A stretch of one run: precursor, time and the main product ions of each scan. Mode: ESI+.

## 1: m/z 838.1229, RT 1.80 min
peak	MZ	intensity
1	144.0590	29
2	144.0792	69
3	145.0829	14
4	171.0884	12
5	204.0608	11
6	217.0769	21
7	217.1021	44
8	218.0151	18
9	218.0914	999
10	219.0576	22
11	219.0973	119
12	618.0023	11
13	622.0324	224
14	623.0075	29
15	623.0474	45
16	644.0076	20

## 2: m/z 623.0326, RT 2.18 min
peak	MZ	intensity
1	125.9927	37
2	204.9745	33
3	245.9346	37
4	269.9352	55
5	287.9481	53
6	289.9430	88
7	290.9238	37
8	291.9398	40
9	311.9474	42
10	329.9575	48
11	331.9540	96
12	351.9601	105
13	353.9521	44
14	391.9689	39
15	393.9679	219
16	395.9656	53
17	413.9769	154
18	415.9708	127
19	416.9604	38
20	455.9844	201
21	457.9839	58
22	475.9938	246
23	476.9982	34
24	477.9906	367
25	478.9839	57
26	540.0060	999
27	541.0056	105
28	558.0179	335
29	559.0177	39
30	623.0326	930

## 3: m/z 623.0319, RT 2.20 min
peak	MZ	intensity
1	125.9903	46
2	269.9354	55
3	287.9456	47
4	289.9410	97
5	290.9270	45
6	291.9343	50
7	292.9200	37
8	311.9465	37
9	331.9517	134
10	333.9512	40
11	349.9578	50
12	351.9597	113
13	352.9455	37
14	353.9584	37
15	371.9691	38
16	373.9631	51
17	393.9702	287
18	395.9670	49
19	411.9802	36
20	413.9732	130
21	415.9693	156
22	455.9888	208
23	457.9858	69
24	475.9933	251
25	477.9897	415
26	478.9839	49
27	540.0070	999
28	541.0092	146
29	558.0162	352
30	559.0195	48
31	602.0264	37
32	623.0316	921

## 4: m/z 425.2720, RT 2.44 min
peak	MZ	intensity
1	98.0296	53
2	112.0306	48
3	116.0728	200
4	138.0522	56
5	146.0946	74
6	177.1022	63
7	181.0999	84
8	182.0775	53
9	183.1228	48
10	184.0844	49
11	185.1643	187
12	192.0925	68
13	197.1256	48
14	203.0831	47
15	211.1463	80
16	213.0338	52
17	213.0502	56
18	213.1209	999
19	214.0762	63
20	214.1211	166
21	217.0869	58
22	221.0542	47
23	222.1143	64
24	223.0763	51
25	227.1211	48
26	237.1581	47
27	271.1049	50
28	274.1183	60
29	278.1018	51
30	280.1721	53
31	297.0433	50
32	310.1782	53
33	318.0896	51
34	341.0710	48
35	344.1025	51
36	356.1965	63

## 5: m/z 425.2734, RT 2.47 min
peak	MZ	intensity
1	98.0586	37
2	116.0700	139
3	123.0683	35
4	138.0489	47
5	148.0921	40
6	156.0745	55
7	157.1002	41
8	166.0874	38
9	167.0846	33
10	181.0685	33
11	181.1026	42
12	183.1387	89
13	185.1575	54
14	186.1519	34
15	187.1423	49
16	191.0501	35
17	195.1028	41
18	196.1133	33
19	199.1044	47
20	211.1307	36
21	213.0855	106
22	213.1235	999
23	214.0738	36
24	214.1281	66
25	215.1424	37
26	218.1174	35
27	220.1040	40
28	233.1125	50
29	237.0923	52
30	240.0915	36
31	251.0875	40
32	265.1164	46
33	269.1595	48
34	317.0963	45
35	323.1382	35
36	378.1005	44

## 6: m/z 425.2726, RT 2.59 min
peak	MZ	intensity
1	116.0683	128
2	117.0745	36
3	120.0736	25
4	126.0581	32
5	136.0757	26
6	156.0751	31
7	164.0672	46
8	166.0637	60
9	179.0754	44
10	179.1051	25
11	180.0669	44
12	181.0880	27
13	182.0898	29
14	183.1160	42
15	183.1373	34
16	184.1215	24
17	185.0869	37
18	185.1461	28
19	185.1639	99
20	195.1170	27
21	197.0651	24
22	198.0612	26
23	209.0265	24
24	211.1383	29
25	213.0327	23
26	213.1227	999
27	214.1303	118
28	218.0979	34
29	233.0559	25
30	248.9938	23
31	250.1168	23
32	284.1150	23
33	318.1124	30
34	376.1143	24
35	378.1067	25
36	423.1758	25

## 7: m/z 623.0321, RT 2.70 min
peak	MZ	intensity
1	125.9906	53
2	245.9386	39
3	269.9370	49
4	274.9307	33
5	287.9486	46
6	289.9425	73
7	290.9282	49
8	291.9418	45
9	292.9210	33
10	311.9498	52
11	329.9555	46
12	331.9513	139
13	333.9510	54
14	349.9657	41
15	351.9597	97
16	352.9463	49
17	353.9482	48
18	371.9642	33
19	373.9622	56
20	391.9741	37
21	393.9699	266
22	395.9696	46
23	413.9745	159
24	415.9712	160
25	416.9597	34
26	455.9888	246
27	456.9904	38
28	457.9860	75
29	475.9905	235
30	477.9879	424
31	478.9824	63
32	540.0075	999
33	541.0097	131
34	558.0189	377
35	559.0199	48
36	623.0321	921

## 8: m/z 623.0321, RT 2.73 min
peak	MZ	intensity
1	125.9929	51
2	168.0016	36
3	247.9334	39
4	269.9333	42
5	287.9455	54
6	289.9404	67
7	290.9258	42
8	291.9387	50
9	309.9521	33
10	329.9611	63
11	331.9545	151
12	333.9506	32
13	351.9573	92
14	352.9432	45
15	353.9538	54
16	373.9651	51
17	391.9690	33
18	393.9690	218
19	395.9640	67
20	413.9751	156
21	415.9704	146
22	416.9623	40
23	455.9860	201
24	457.9868	64
25	475.9926	229
26	477.9883	423
27	478.9976	36
28	540.0067	999
29	541.0137	127
30	558.0162	335
31	559.0168	52
32	623.0330	840

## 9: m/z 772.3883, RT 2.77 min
peak	MZ	intensity
1	98.0636	61
2	118.0845	42
3	120.0811	37
4	126.0563	127
5	172.1220	37
6	185.0929	37
7	189.1142	48
8	190.0930	37
9	195.0770	38
10	195.1120	148
11	205.0593	44
12	219.1311	36
13	219.1514	92
14	235.0832	85
15	237.1377	36
16	245.1283	47
17	247.1483	98
18	248.1456	35
19	272.0949	37
20	332.1411	249
21	362.1531	36
22	367.1210	34
23	429.0756	64
24	429.1925	602
25	430.0871	50
26	430.2036	171
27	431.2444	34
28	441.2534	39
29	483.1573	34
30	525.2823	36
31	526.2463	999
32	527.2529	341
33	528.2377	100
34	528.2673	71
35	599.1613	34
36	622.0322	46

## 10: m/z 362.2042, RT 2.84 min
peak	MZ	intensity
1	103.0558	141
2	110.0690	56
3	116.0689	373
4	120.0813	999
5	121.0858	98
6	129.1083	49
7	133.0552	66
8	141.1005	80
9	155.1202	50
10	156.1013	171
11	158.0946	74
12	160.0780	52
13	163.0688	48
14	167.0812	88
15	169.1349	123
16	176.1092	59
17	177.1044	85
18	186.0925	51
19	197.1284	71
20	201.1234	540
21	203.0775	65
22	207.0835	49
23	217.0521	55
24	217.1306	99
25	218.0834	55
26	219.1534	201
27	220.1415	63
28	221.1253	347
29	241.0517	51
30	242.1286	168
31	243.1259	50
32	263.1403	48
33	273.0848	52
34	319.1098	55
35	333.0917	48
36	360.1862	56

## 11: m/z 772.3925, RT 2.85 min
peak	MZ	intensity
1	114.0563	31
2	120.0842	44
3	121.0870	18
4	126.0552	60
5	127.0517	20
6	167.1239	38
7	175.1097	17
8	185.0940	35
9	195.1092	107
10	196.1151	20
11	212.1093	21
12	217.0894	24
13	218.1433	21
14	219.1283	35
15	219.1522	72
16	230.0836	18
17	235.0989	25
18	245.1312	20
19	247.1482	90
20	248.1492	27
21	255.1480	27
22	292.1743	17
23	332.1489	129
24	333.1488	24
25	344.1913	26
26	413.2529	26
27	429.1987	553
28	430.1972	119
29	431.2074	34
30	526.2476	999
31	527.1486	19
32	527.2554	342
33	528.2584	77
34	621.9386	20
35	628.3087	18
36	673.3217	23

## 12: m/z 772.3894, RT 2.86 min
peak	MZ	intensity
1	114.0673	34
2	120.0695	22
3	126.0542	90
4	157.0979	22
5	167.1202	33
6	185.0915	47
7	195.1133	86
8	201.1275	21
9	213.1111	21
10	219.1486	49
11	235.0993	77
12	245.1315	20
13	247.1369	58
14	248.1503	20
15	332.1419	138
16	333.1170	25
17	344.1977	31
18	379.1901	27
19	411.1976	41
20	413.2720	22
21	429.0645	25
22	429.1968	593
23	430.1697	75
24	430.2062	85
25	431.1622	29
26	431.1954	35
27	441.2420	34
28	452.6592	20
29	480.2080	22
30	526.1091	30
31	526.2474	999
32	527.1804	36
33	527.2523	302
34	528.2512	39
35	673.3218	27
36	772.3823	27

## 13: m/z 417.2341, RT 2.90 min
peak	MZ	intensity
1	110.0714	111
2	114.0396	92
3	114.0647	124
4	120.0803	251
5	121.0864	92
6	123.0540	91
7	129.0985	277
8	140.0654	104
9	141.1021	127
10	143.1148	153
11	145.0540	99
12	155.0382	96
13	156.0758	115
14	159.1153	116
15	160.1125	87
16	161.0742	94
17	167.0667	90
18	170.0632	92
19	173.1296	111
20	183.1160	122
21	185.1378	85
22	187.1499	101
23	197.0963	115
24	198.0726	98
25	199.1098	117
26	201.1211	999
27	203.0764	100
28	207.0921	126
29	207.1139	177
30	211.1442	198
31	215.1439	117
32	229.1103	107
33	230.1260	96
34	257.1669	93
35	259.1034	106
36	297.1126	100

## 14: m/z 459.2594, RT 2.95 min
peak	MZ	intensity
1	110.0697	34
2	115.0857	45
3	116.0504	39
4	116.0716	163
5	120.0792	195
6	130.0442	42
7	136.0734	42
8	158.0628	42
9	164.0790	34
10	166.0504	43
11	170.0846	34
12	171.1177	35
13	173.1263	41
14	183.1163	73
15	184.0672	42
16	185.1650	35
17	197.1325	50
18	201.0730	37
19	201.1192	60
20	211.1363	37
21	212.1011	40
22	213.0692	37
23	213.1220	999
24	214.1268	123
25	215.1346	46
26	217.1287	57
27	219.1482	146
28	227.0963	59
29	229.1105	71
30	241.0955	34
31	247.1421	39
32	249.1058	34
33	256.0965	37
34	267.0577	40
35	272.0685	47
36	395.1894	34

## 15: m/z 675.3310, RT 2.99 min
peak	MZ	intensity
1	120.0797	25
2	126.0556	26
3	146.0922	43
4	148.0634	47
5	157.0886	35
6	185.0908	99
7	185.1339	26
8	195.1073	45
9	196.0645	26
10	203.0938	32
11	211.1438	23
12	213.1195	26
13	219.1455	53
14	221.0970	26
15	225.0224	23
16	235.0687	31
17	235.0918	76
18	247.1399	104
19	256.1166	25
20	261.0664	26
21	282.1330	39
22	282.1574	34
23	295.0830	24
24	300.1462	37
25	312.1223	23
26	332.1432	431
27	333.1462	30
28	411.1755	38
29	429.0329	26
30	429.1937	999
31	430.1963	185
32	431.1691	28
33	431.1972	46
34	490.2095	26
35	586.2427	38
36	658.2719	30

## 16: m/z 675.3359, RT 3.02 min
peak	MZ	intensity
1	120.0806	38
2	126.0344	37
3	126.0557	53
4	129.1020	38
5	146.0895	72
6	157.0941	68
7	167.1260	54
8	185.0889	57
9	186.0856	35
10	195.1154	65
11	201.1231	49
12	203.1048	36
13	213.1282	43
14	217.1196	36
15	219.1474	96
16	235.0875	95
17	236.1321	39
18	237.1254	32
19	247.1370	80
20	260.1408	32
21	275.1255	42
22	282.1337	101
23	300.1631	40
24	301.1190	34
25	332.1017	62
26	332.1431	266
27	333.1475	60
28	364.1808	36
29	407.1920	41
30	411.1730	41
31	429.0955	40
32	429.1958	999
33	430.1995	225
34	431.2013	36
35	470.1325	39
36	586.2471	46

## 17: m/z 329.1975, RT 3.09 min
peak	MZ	intensity
1	105.0344	125
2	110.0688	109
3	115.0892	123
4	116.0722	313
5	117.0708	130
6	126.0214	136
7	129.1018	999
8	132.1008	150
9	155.0841	181
10	156.0661	114
11	163.1222	120
12	170.0697	150
13	170.0941	134
14	171.1451	152
15	173.1271	150
16	186.1143	106
17	198.0754	113
18	201.1323	156
19	212.1056	523
20	214.1125	154
21	215.1059	106
22	216.0964	109
23	219.1333	177
24	251.0466	126
25	258.1420	122
26	263.1015	134
27	271.1496	215
28	281.1052	130
29	285.1458	143
30	295.1411	234
31	296.1249	190
32	299.1363	290
33	311.1735	139
34	313.1550	432
35	319.0932	151
36	327.0731	147

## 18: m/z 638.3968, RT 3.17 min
peak	MZ	intensity
1	110.0730	135
2	114.0666	135
3	126.0173	57
4	129.1002	71
5	133.0853	999
6	134.0874	67
7	145.0860	207
8	152.0115	62
9	155.0877	91
10	156.0805	77
11	171.1121	59
12	173.0895	62
13	177.1136	374
14	178.1197	75
15	183.1141	60
16	185.1047	69
17	203.0893	68
18	213.1257	100
19	215.1240	68
20	221.1385	167
21	231.0956	64
22	235.1035	86
23	239.1594	65
24	241.1409	71
25	244.0987	98
26	278.0866	73
27	283.1550	69
28	283.1743	73
29	295.1680	57
30	350.1037	68
31	389.1018	65
32	421.1628	61
33	573.2113	72
34	621.2953	70
35	621.3662	144
36	622.3752	113

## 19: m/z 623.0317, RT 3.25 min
peak	MZ	intensity
1	125.9912	55
2	204.9710	43
3	245.9330	36
4	269.9355	38
5	289.9429	66
6	290.9267	56
7	291.9356	41
8	309.9521	36
9	329.9573	48
10	331.9521	145
11	333.9475	38
12	349.9635	33
13	351.9633	106
14	352.9470	34
15	353.9498	45
16	373.9627	40
17	393.9687	271
18	395.9644	46
19	411.9856	34
20	413.9760	138
21	415.9738	168
22	455.9869	196
23	457.9795	75
24	475.9954	263
25	477.9873	380
26	478.9919	44
27	540.0073	999
28	541.0070	134
29	558.0173	332
30	559.0203	40
31	623.0318	954

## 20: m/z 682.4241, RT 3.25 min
peak	MZ	intensity
1	101.0619	135
2	110.0729	62
3	116.0677	67
4	129.1030	72
5	133.0856	999
6	134.0908	236
7	145.0874	290
8	175.0904	54
9	177.1114	622
10	185.0887	57
11	189.1107	121
12	201.1046	52
13	201.1284	60
14	207.1280	51
15	213.1273	117
16	215.1166	120
17	221.0859	59
18	221.1380	244
19	233.1402	103
20	237.1325	62
21	239.1258	69
22	244.0878	52
23	252.1180	54
24	265.1726	67
25	277.1557	56
26	287.0683	58
27	289.0980	68
28	302.1381	58
29	333.2173	53
30	347.0914	51
31	412.1336	62
32	419.1856	77
33	420.1790	69
34	439.1558	64
35	622.0316	158
36	665.3806	98

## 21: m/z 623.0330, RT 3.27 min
peak	MZ	intensity
1	125.9914	39
2	269.9374	43
3	287.9451	51
4	289.9415	65
5	290.9243	45
6	291.9388	37
7	311.9440	46
8	329.9603	48
9	331.9531	130
10	332.9376	32
11	333.9484	39
12	349.9661	32
13	351.9616	72
14	353.9534	46
15	373.9612	43
16	391.9717	36
17	393.9701	273
18	395.9642	57
19	411.9851	42
20	413.9774	178
21	415.9732	139
22	455.9872	197
23	457.9842	65
24	475.9951	217
25	477.9900	401
26	478.9872	40
27	540.0049	999
28	541.0057	119
29	558.0173	326
30	559.0193	43
31	623.0321	842

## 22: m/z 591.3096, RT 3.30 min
peak	MZ	intensity
1	114.0641	7
2	120.0793	8
3	126.0189	7
4	180.0961	6
5	213.1232	6
6	233.1431	11
7	448.2854	31
8	449.2795	13
9	465.3094	15
10	466.1717	11
11	466.2942	267
12	467.2993	78
13	468.3075	15
14	573.3014	131
15	574.1874	7
16	574.2101	8
17	574.2983	51
18	575.2834	6
19	575.3078	10
20	576.2969	5
21	589.2933	8
22	591.3103	999

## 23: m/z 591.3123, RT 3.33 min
peak	MZ	intensity
1	110.0644	31
2	120.0762	37
3	126.0224	61
4	129.1017	39
5	136.0736	38
6	175.1214	32
7	185.1686	54
8	187.1045	36
9	189.0893	82
10	211.1433	32
11	213.1237	58
12	213.1663	41
13	215.1369	33
14	220.0667	34
15	227.0800	33
16	229.1575	32
17	235.0927	34
18	239.0976	33
19	245.0883	40
20	261.0969	45
21	279.1328	50
22	284.0965	36
23	327.2055	40
24	335.2274	42
25	345.1769	36
26	448.2822	49
27	449.2351	31
28	465.3138	41
29	466.2403	77
30	466.2940	210
31	467.2137	34
32	467.3033	71
33	573.3015	154
34	589.2468	44
35	589.3120	74
36	591.3096	999

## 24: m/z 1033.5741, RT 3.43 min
peak	MZ	intensity
1	161.1343	54
2	208.0713	61
3	213.1245	71
4	335.2384	217
5	336.2374	101
6	371.2393	50
7	408.2193	173
8	423.2479	49
9	434.2216	64
10	448.2018	49
11	448.2596	89
12	452.2399	96
13	454.2392	61
14	460.1764	91
15	460.2540	960
16	461.2590	316
17	462.2545	103
18	475.2256	61
19	476.2591	58
20	478.1425	142
21	478.2616	999
22	479.1920	68
23	479.2589	372
24	480.2560	75
25	496.2720	601
26	497.2766	254
27	498.2664	122
28	499.2397	76
29	500.2672	72
30	514.2894	321
31	519.2261	56
32	524.2484	57
33	532.2935	448
34	533.2952	162
35	534.2973	63
36	554.2745	74

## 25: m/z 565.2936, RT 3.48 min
peak	MZ	intensity
1	116.0767	37
2	123.0461	26
3	126.0234	47
4	132.1000	31
5	133.0953	24
6	168.1048	50
7	173.0985	23
8	173.1353	23
9	185.1322	29
10	207.0578	25
11	227.1427	29
12	228.1309	39
13	247.1087	28
14	250.1578	25
15	267.1682	28
16	293.1812	26
17	321.2162	27
18	323.2358	31
19	333.2082	23
20	351.2280	25
21	422.2789	52
22	439.2594	23
23	440.2792	312
24	441.2887	88
25	442.2716	28
26	458.2094	24
27	458.2365	35
28	474.2264	31
29	476.2436	27
30	477.2336	24
31	478.2562	25
32	510.2614	34
33	547.2787	97
34	548.2592	23
35	550.2408	26
36	565.2949	999

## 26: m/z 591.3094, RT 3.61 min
peak	MZ	intensity
1	114.0681	22
2	189.1242	26
3	191.1190	24
4	203.0685	25
5	207.1003	24
6	208.0597	26
7	255.1692	31
8	257.1392	27
9	293.2135	28
10	335.2436	43
11	353.2426	38
12	448.2816	47
13	460.2337	64
14	461.2627	26
15	466.2899	281
16	468.2805	37
17	476.2260	23
18	478.2643	46
19	479.2625	24
20	500.2781	25
21	536.2375	49
22	552.2285	92
23	553.2286	39
24	554.2374	65
25	570.2385	121
26	571.2342	26
27	572.2831	35
28	573.2452	37
29	573.3023	102
30	574.2453	31
31	574.3020	48
32	575.3201	44
33	588.2477	29
34	589.2502	37
35	589.2859	45
36	591.3091	999

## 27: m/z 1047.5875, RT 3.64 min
peak	MZ	intensity
1	126.0204	17
2	208.0643	27
3	222.0391	17
4	316.1563	23
5	335.2405	82
6	336.2378	21
7	353.2487	16
8	460.1508	51
9	460.2502	999
10	461.2542	315
11	462.2555	100
12	463.2226	18
13	463.2552	27
14	464.2502	34
15	478.2595	531
16	479.2653	162
17	480.2570	48
18	481.2622	29
19	482.1489	17
20	482.2552	116
21	483.2601	41
22	496.2693	198
23	497.2733	75
24	498.2213	18
25	498.2617	49
26	500.2109	21
27	500.2642	110
28	501.2675	51
29	510.2562	21
30	514.2780	173
31	515.2885	61
32	516.2770	22
33	532.2922	216
34	533.2951	48
35	534.2736	17
36	554.2807	22

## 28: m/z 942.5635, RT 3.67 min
peak	MZ	intensity
1	119.0898	60
2	126.0215	108
3	129.0898	56
4	170.0667	60
5	199.1568	56
6	201.1147	71
7	215.1384	64
8	226.1134	55
9	316.1507	60
10	319.2469	70
11	335.2346	65
12	336.2464	64
13	337.2446	141
14	352.2281	56
15	460.1671	74
16	460.2453	247
17	461.2435	96
18	462.2594	999
19	463.2678	264
20	464.2699	169
21	466.2627	64
22	476.2508	231
23	478.2556	205
24	479.2499	85
25	480.2762	205
26	494.1913	62
27	494.2551	159
28	495.2621	70
29	498.2794	136
30	510.2685	58
31	512.2706	60
32	514.2995	58
33	516.2992	64
34	520.2695	77
35	530.2486	61
36	538.2988	58

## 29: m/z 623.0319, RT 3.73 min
peak	MZ	intensity
1	125.9916	37
2	289.9421	69
3	291.9382	37
4	311.9472	39
5	329.9571	42
6	331.9510	105
7	351.9589	86
8	353.9554	52
9	373.9668	44
10	393.9709	219
11	413.9770	134
12	415.9724	139
13	455.9851	198
14	457.9820	75
15	475.9926	220
16	477.9890	363
17	478.9880	49
18	540.0051	981
19	541.0060	124
20	558.0178	319
21	559.0126	38
22	623.0318	999

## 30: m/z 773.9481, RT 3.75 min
peak	MZ	intensity
1	126.0217	23
2	161.1301	14
3	208.0602	15
4	319.2363	20
5	337.2492	81
6	338.2557	26
7	462.2650	999
8	463.2688	291
9	464.2649	89
10	465.2685	15
11	480.2755	438
12	481.2779	133
13	482.2780	34
14	498.2867	197
15	499.2887	59
16	500.2846	14

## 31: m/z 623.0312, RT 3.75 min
peak	MZ	intensity
1	269.9356	38
2	287.9454	44
3	289.9418	52
4	290.9287	49
5	329.9541	39
6	331.9536	107
7	333.9472	37
8	351.9597	80
9	353.9564	49
10	373.9664	48
11	393.9700	206
12	395.9709	39
13	413.9763	123
14	415.9722	155
15	455.9853	205
16	457.9811	57
17	475.9944	230
18	477.9883	356
19	478.9840	48
20	540.0045	987
21	541.0095	111
22	558.0173	339
23	559.0209	43
24	623.0325	999

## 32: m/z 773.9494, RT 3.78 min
peak	MZ	intensity
1	126.0232	67
2	157.1007	24
3	199.1437	17
4	208.0639	38
5	255.0639	21
6	288.1298	19
7	316.1548	29
8	317.2262	24
9	319.2423	36
10	335.2360	116
11	336.2407	35
12	337.2522	101
13	338.2515	25
14	353.2405	52
15	371.2557	21
16	380.1933	21
17	382.1992	28
18	460.2491	797
19	461.2537	266
20	462.2649	999
21	463.2686	317
22	464.2729	86
23	465.2662	28
24	478.2583	432
25	479.2680	138
26	480.2758	223
27	481.2767	73
28	494.2541	26
29	496.2706	427
30	497.2755	151
31	498.2846	88
32	499.2879	34
33	512.2635	23
34	514.2833	168
35	515.2829	55
36	516.2761	33

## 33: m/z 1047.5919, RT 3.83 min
peak	MZ	intensity
1	126.0221	52
2	199.1436	33
3	208.0616	38
4	335.2322	57
5	337.2512	64
6	338.2538	31
7	382.2017	56
8	460.2503	400
9	461.2527	97
10	462.2654	999
11	463.2698	340
12	464.2554	72
13	476.2468	32
14	478.2594	713
15	479.2671	236
16	480.2745	155
17	481.2741	41
18	484.2543	42
19	494.2551	49
20	496.2671	297
21	497.2733	92
22	498.2853	78
23	500.2133	48
24	512.2678	98
25	513.2689	33
26	514.2817	69
27	518.2319	30
28	518.2595	41
29	520.2736	42
30	530.2797	29
31	532.2864	44
32	538.2740	154
33	539.2821	54
34	540.2750	31
35	622.0314	43
36	961.4684	36

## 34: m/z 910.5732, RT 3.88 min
peak	MZ	intensity
1	126.0206	45
2	161.1334	34
3	199.1463	18
4	208.0632	45
5	213.1653	21
6	255.2098	13
7	288.1189	14
8	300.1308	14
9	319.2388	55
10	335.1941	16
11	335.2347	26
12	337.2470	175
13	338.2557	56
14	342.1707	14
15	354.1719	13
16	355.2591	89
17	356.1915	15
18	356.2670	27
19	359.2567	16
20	382.2042	14
21	460.2483	69
22	461.2534	18
23	462.2653	999
24	463.2699	334
25	464.2654	97
26	465.2614	20
27	478.2605	152
28	479.2686	33
29	480.1216	15
30	480.2736	663
31	481.2013	14
32	481.2754	158
33	482.2813	51
34	483.2645	17
35	496.2638	52
36	498.2871	56

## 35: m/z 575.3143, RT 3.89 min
peak	MZ	intensity
1	110.0643	14
2	126.0208	29
3	159.1153	17
4	171.1174	13
5	183.1177	15
6	185.1342	29
7	197.1294	13
8	199.1474	18
9	211.1478	18
10	213.1224	17
11	213.1622	41
12	229.1602	14
13	233.1499	14
14	251.1801	13
15	253.1535	15
16	281.2137	13
17	305.2274	15
18	319.2289	13
19	323.2305	24
20	449.3183	32
21	450.2131	16
22	450.3009	294
23	451.3036	92
24	452.3095	32
25	460.2534	12
26	462.2630	28
27	476.2353	13
28	496.2710	13
29	519.2349	14
30	522.2231	31
31	538.2179	14
32	540.2406	18
33	572.2336	25
34	573.2492	21
35	573.3047	17
36	575.3141	999

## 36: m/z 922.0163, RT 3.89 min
peak	MZ	intensity
1	126.0198	16
2	159.1123	11
3	187.1088	14
4	208.0646	37
5	335.2291	29
6	337.2557	17
7	339.2271	23
8	353.2430	31
9	357.2383	21
10	391.2535	12
11	448.2383	15
12	458.2228	13
13	460.1583	21
14	460.2484	122
15	462.1872	11
16	462.2662	67
17	463.2599	13
18	476.2520	30
19	478.1744	18
20	478.2624	353
21	479.2202	17
22	479.2640	24
23	480.2579	54
24	494.2653	37
25	495.2677	13
26	496.2673	117
27	497.2826	18
28	512.2584	26
29	514.2791	24
30	524.2522	18
31	538.2764	12
32	565.9651	22
33	677.9139	13
34	677.9782	16
35	789.9918	31
36	922.0153	999

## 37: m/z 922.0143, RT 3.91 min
peak	MZ	intensity
1	215.1443	9
2	274.1068	11
3	279.2083	12
4	323.2363	48
5	335.2355	10
6	337.2532	9
7	339.2325	17
8	351.2319	11
9	352.2533	17
10	357.2434	38
11	369.2434	9
12	370.2759	24
13	387.2648	10
14	405.2607	9
15	448.2521	235
16	449.2558	49
17	450.2511	10
18	460.2114	9
19	462.2550	23
20	464.2261	9
21	466.2611	202
22	467.2691	49
23	476.2501	29
24	478.2694	10
25	480.2767	19
26	484.2710	23
27	494.2714	12
28	502.1912	9
29	502.2852	61
30	503.2887	19
31	513.2733	10
32	514.2885	11
33	524.2601	13
34	677.9847	15
35	789.9839	24
36	922.0120	999

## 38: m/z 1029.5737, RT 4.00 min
peak	MZ	intensity
1	126.0220	29
2	335.2370	22
3	337.2447	17
4	353.2432	16
5	371.2540	14
6	448.2509	12
7	460.2505	53
8	461.2563	17
9	462.2652	162
10	463.2664	47
11	464.2644	18
12	476.2451	11
13	478.2597	327
14	479.2654	91
15	480.2726	136
16	481.2771	33
17	482.2716	13
18	494.2571	12
19	496.2710	999
20	497.1761	14
21	497.2749	287
22	498.2767	114
23	499.2729	25
24	514.2825	301
25	515.2861	94
26	516.2867	29
27	517.2924	12
28	532.2905	70
29	533.2939	28

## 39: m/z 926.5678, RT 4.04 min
peak	MZ	intensity
1	126.0228	24
2	185.1301	13
3	253.1931	18
4	262.0790	18
5	264.0905	12
6	276.0923	12
7	307.2470	18
8	335.2327	24
9	336.2239	11
10	336.2511	12
11	436.2023	12
12	460.2497	86
13	461.2242	12
14	461.2542	17
15	462.2650	45
16	463.2702	16
17	478.2606	999
18	479.2636	268
19	480.2668	142
20	481.2647	21
21	496.2711	203
22	497.2788	63
23	498.2839	35
24	514.2833	42
25	515.2948	19
26	516.2946	21
27	532.2916	165
28	533.2981	62
29	534.2595	11
30	534.2936	14
31	922.0114	45
32	923.0197	49

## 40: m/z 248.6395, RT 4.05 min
peak	MZ	intensity
1	105.0698	122
2	108.0096	149
3	117.0726	97
4	119.0831	120
5	121.0989	90
6	126.0223	999
7	131.0834	87
8	133.1015	190
9	135.1155	100
10	141.0681	88
11	145.0985	242
12	147.0708	73
13	147.1174	105
14	149.1347	104
15	157.1034	136
16	159.1157	297
17	160.1216	102
18	161.0946	81
19	161.1322	249
20	169.1031	101
21	170.1087	77
22	171.1160	162
23	173.1187	107
24	183.1120	186
25	185.1318	82
26	189.1686	66
27	195.1102	88
28	197.1285	159
29	199.1460	80
30	201.1654	147
31	203.1148	85
32	209.1299	69
33	213.1464	78
34	213.1694	79
35	215.1501	73
36	225.1617	100

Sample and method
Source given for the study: animalia
MS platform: maXis
Preparation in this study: Bile extracts, positive mode LC-MS/MS on a Bruker maXis instrument.
This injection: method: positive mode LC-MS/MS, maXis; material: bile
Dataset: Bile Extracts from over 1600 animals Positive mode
